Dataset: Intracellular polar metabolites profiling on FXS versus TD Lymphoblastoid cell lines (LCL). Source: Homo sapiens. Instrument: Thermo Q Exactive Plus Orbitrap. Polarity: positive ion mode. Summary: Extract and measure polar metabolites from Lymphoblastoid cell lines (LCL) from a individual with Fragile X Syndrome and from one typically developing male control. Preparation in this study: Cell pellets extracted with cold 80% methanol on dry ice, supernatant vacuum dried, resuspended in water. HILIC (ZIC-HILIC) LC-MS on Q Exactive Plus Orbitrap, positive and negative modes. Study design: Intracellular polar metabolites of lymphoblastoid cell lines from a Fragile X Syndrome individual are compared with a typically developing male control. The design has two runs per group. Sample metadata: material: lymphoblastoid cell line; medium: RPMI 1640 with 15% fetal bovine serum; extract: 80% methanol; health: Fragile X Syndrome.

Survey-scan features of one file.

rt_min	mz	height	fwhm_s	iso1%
3.74	128.954	3.6e5	61	-
3.76	130.159	4.6e6	36	-
3.79	86.097	1.6e7	25	0
3.79	271.074	8.1e5	20	12
3.79	83.061	7.7e5	10	-
3.84	150.055	6.0e5	14	8
3.86	144.982	9.0e6	17	-
3.86	146.980	4.1e6	17	-
3.86	102.092	4.0e6	22	-
3.86	74.097	3.7e6	39	-
3.86	168.065	1.1e6	14	8
3.86	97.076	5.5e5	110	-
3.88	83.061	7.4e5	6	-
3.93	120.102	1.5e6	7	-
3.93	111.092	9.1e5	82	-
3.98	232.154	7.4e6	22	12
4.01	150.112	4.3e6	20	6
4.05	73.077	7.0e5	6	-
4.05	74.072	3.5e5	7	-
4.15	86.097	1.7e7	13	-
4.15	144.982	1.5e7	6	5
4.15	102.092	4.6e6	10	-
4.15	105.111	2.7e6	29	-
4.15	120.102	2.0e6	20	5
4.15	90.092	1.8e6	33	4
4.15	168.069	1.4e6	6	-
4.15	335.105	6.4e5	22	20
4.15	101.108	6.4e5	118	-
4.15	156.042	5.4e5	7	-
4.15	342.336	5.1e5	6	21
4.15	125.107	4.8e5	46	-
4.15	129.139	3.8e5	55	-
4.22	433.203	6.8e5	23	-
4.22	709.390	4.4e5	20	-
4.22	221.186	4.4e5	65	-
4.24	74.097	3.7e6	9	-
4.27	222.116	1.4e8	19	9
4.27	144.982	2.2e7	6	4
4.27	443.224	1.7e7	16	20
4.27	907.422	2.8e6	19	44
4.27	664.332	2.2e6	14	34
4.27	140.038	1.8e6	16	5
4.27	260.071	1.1e6	27	12
4.27	902.467	1.0e6	14	44
4.27	103.955	5.2e5	7	-
4.27	295.204	3.8e5	20	-
4.29	267.173	9.4e6	26	11
4.29	244.097	2.4e6	30	10
4.29	687.317	4.7e5	24	-
4.32	222.107	8.8e5	17	-
4.34	465.206	9.0e5	26	-
4.34	83.061	6.9e5	13	-
4.36	130.159	4.2e6	17	-
4.39	686.314	1.5e6	23	-
4.44	118.086	3.0e6	20	-
4.46	220.118	2.8e7	16	9
4.46	124.039	1.6e6	20	-
4.46	136.062	7.0e5	16	-
4.46	202.107	6.8e5	17	8
4.48	171.113	1.5e6	68	-
4.48	123.055	1.1e6	37	-
4.51	353.116	5.1e5	20	-
4.53	130.159	3.6e6	7	-
4.53	242.100	9.7e5	14	9
4.53	335.174	9.7e5	13	16
4.56	198.087	1.7e6	16	8
4.58	86.097	1.0e7	23	-
4.58	74.097	3.8e6	42	-
4.58	102.092	3.0e6	23	-
4.58	100.112	7.3e5	13	-
4.58	83.061	7.1e5	10	-
4.60	114.066	3.1e7	14	0
4.60	124.039	1.5e6	7	-
4.60	120.102	1.4e6	14	-
4.60	115.070	1.4e6	14	-
4.60	90.092	1.2e6	11	-
4.60	136.048	6.6e5	16	-
4.63	227.125	1.0e6	10	10
4.65	218.138	1.7e6	16	11
4.65	115.063	3.6e5	14	-
4.67	102.092	2.0e6	24	-
4.67	448.035	1.0e6	23	25
4.70	118.123	9.7e5	92	-
4.70	131.118	5.1e5	44	-
4.72	130.159	3.6e6	7	-
4.72	345.065	6.0e5	20	-
4.72	88.113	4.7e5	66	-
4.72	95.061	4.2e5	65	-
4.75	146.081	4.2e5	19	-
4.77	345.086	8.1e7	19	21
4.77	104.107	1.8e7	12	-
4.77	120.081	1.9e6	7	11
4.79	90.092	9.8e5	4	-
4.79	86.061	7.6e5	19	5
4.82	166.086	4.6e6	14	11
4.82	131.118	5.2e5	6	-
4.82	146.117	4.2e5	20	11
4.89	88.076	3.5e6	9	-
4.89	100.112	6.9e5	13	-
4.91	86.097	8.7e6	13	-
4.91	90.092	1.3e6	19	-
4.91	88.113	4.7e5	53	-
4.96	141.066	7.5e5	13	7
4.96	95.061	4.4e5	47	-
4.99	88.076	5.7e6	12	5
4.99	144.982	3.1e6	10	-
5.01	128.954	4.0e5	27	-
5.03	137.046	8.1e5	12	7
5.08	90.092	1.1e6	10	-
5.08	112.051	1.0e6	16	4
5.08	131.118	6.0e5	7	-
5.11	104.107	1.8e7	26	-
5.13	178.061	2.0e6	16	-
5.13	102.092	1.6e6	11	-
5.13	72.081	3.7e5	35	-
5.15	146.980	1.7e6	22	-
5.18	100.112	6.8e5	20	-
5.20	120.102	1.0e6	32	-
5.23	86.097	9.3e6	19	-
5.23	119.061	4.8e5	23	-
5.25	124.039	1.7e6	105	-
5.25	228.098	6.0e5	14	11
5.32	131.118	6.2e5	17	10
5.35	86.097	7.3e6	7	-
5.35	335.106	4.7e5	16	18
5.44	144.982	4.7e6	23	-
5.44	76.076	3.0e6	10	3
5.44	146.980	2.0e6	29	-
5.44	106.087	1.7e6	6	-
5.47	104.107	1.4e7	6	-
5.47	162.076	8.9e5	14	8
5.49	219.097	5.7e6	14	9
5.51	204.123	2.1e7	14	10
5.51	130.050	1.5e6	16	5
5.51	130.086	5.5e5	17	8
5.51	84.045	3.8e5	17	-
5.54	86.097	1.5e7	19	7
5.54	241.079	1.8e6	13	10
5.56	106.087	9.1e6	9	4
5.56	239.106	8.5e5	13	9
5.56	100.112	7.5e5	26	-
5.58	132.102	2.5e7	13	0
5.58	102.092	2.0e6	6	-
5.58	171.113	2.0e6	78	-
5.58	133.105	1.7e6	13	3
5.58	90.092	1.1e6	10	-
5.58	150.058	5.8e5	4	-
5.61	141.066	2.1e6	13	7
5.61	174.014	5.8e5	17	-
5.68	118.086	5.9e7	14	6
5.68	83.061	7.5e5	25	-
5.68	188.176	3.7e5	173	-
5.68	72.081	3.5e5	42	-
5.73	150.058	4.7e6	10	5
5.73	88.076	2.1e6	45	-
5.73	133.032	1.1e6	13	7
5.75	205.097	6.4e5	14	15
5.75	221.186	5.1e5	32	-
5.75	188.071	4.8e5	16	16
5.80	74.097	3.2e6	34	-
5.80	189.087	7.8e5	13	9
5.82	166.107	4.6e5	14	9
5.94	139.050	5.3e5	13	8
5.97	104.107	1.3e7	15	-
5.97	171.113	1.6e6	23	-
5.97	102.092	1.4e6	38	-
5.97	90.092	1.1e6	28	-
5.97	95.061	4.0e5	46	-
5.99	74.097	3.2e6	10	-
5.99	131.118	7.0e5	49	-
6.09	83.061	6.8e5	7	-
6.14	128.954	5.4e5	45	-
6.26	148.097	3.8e5	22	-
6.28	88.076	2.2e6	28	-
6.28	104.071	1.6e6	48	5
6.31	83.061	6.6e5	17	-
6.38	74.097	3.5e6	25	-
6.38	100.112	8.7e5	35	-
6.43	118.086	5.8e6	14	6
6.43	72.081	1.3e6	10	5
6.43	120.102	9.9e5	32	-
6.45	104.107	1.9e7	36	-
6.45	86.097	8.0e6	10	-
6.45	130.159	4.5e6	110	-
6.45	102.092	1.5e6	7	-
6.48	83.061	6.9e5	29	-
6.53	146.980	2.1e6	41	-
6.55	116.071	3.0e8	6	-
6.60	116.064	1.2e6	11	-
6.60	283.132	3.8e5	6	-
6.60	87.045	3.5e5	78	-
6.62	116.110	6.1e5	10	-
6.64	116.075	3.8e6	16	13
6.64	116.074	3.7e6	17	14
6.64	160.034	9.2e5	17	-
6.64	116.030	6.6e5	10	-
6.67	117.074	3.1e7	16	2
6.67	70.066	5.1e6	13	-
6.67	90.092	2.5e6	17	-
6.67	368.166	1.2e6	10	31
